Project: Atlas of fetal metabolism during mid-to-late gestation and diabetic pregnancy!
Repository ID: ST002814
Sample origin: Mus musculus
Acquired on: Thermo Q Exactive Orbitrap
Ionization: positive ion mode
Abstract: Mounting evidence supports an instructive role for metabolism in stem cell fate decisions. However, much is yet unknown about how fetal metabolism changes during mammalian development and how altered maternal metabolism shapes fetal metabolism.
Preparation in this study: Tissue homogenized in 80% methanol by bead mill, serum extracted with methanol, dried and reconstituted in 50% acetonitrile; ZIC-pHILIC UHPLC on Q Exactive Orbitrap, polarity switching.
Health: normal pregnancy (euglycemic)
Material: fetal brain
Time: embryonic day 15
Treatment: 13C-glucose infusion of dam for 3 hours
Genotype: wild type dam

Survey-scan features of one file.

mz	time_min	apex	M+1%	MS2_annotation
200.201	1.71	1.2e6	20
292.226	1.71	1.1e6	-
316.320	1.71	8.9e5	-
481.472	1.71	7.7e5	-
280.137	1.71	7.1e5	-
282.346	1.71	5.6e5	-
270.242	1.71	5.1e5	-
419.169	1.71	4.8e5	43
426.357	1.71	4.4e5	-
223.096	1.71	3.5e5	-
436.196	1.71	3.5e5	-
72.044	1.71	3.1e5	-
507.488	1.71	2.7e5	-
283.404	1.71	2.4e5	-
258.279	1.76	7.2e6	18
288.289	1.76	3.7e6	19
163.133	1.76	2.9e6	7
282.265	1.76	1.8e6	-
524.370	1.76	1.4e6	35
328.247	1.76	1.1e6	18
180.159	1.76	9.2e5	-
400.341	1.76	8.8e5	-
276.232	1.76	8.7e5	25
282.257	1.76	8.6e5	-
327.336	1.76	8.4e5	-
522.355	1.76	7.2e5	35
307.237	1.76	5.5e5	-
308.221	1.76	4.9e5	-
198.185	1.76	4.9e5	-
242.175	1.76	4.1e5	-
292.239	1.76	3.5e5	-
372.310	1.76	3.3e5	-
200.164	1.76	2.9e5	-
283.117	1.76	2.7e5	-
326.232	1.76	2.5e5	-
230.248	1.81	1.6e7	15
496.339	1.81	4.5e6	26	LPC 16:0, C24H50NO7P [M+H]+
186.149	1.81	2.1e6	-
282.332	1.81	2.0e6	18
282.309	1.81	7.6e5	-
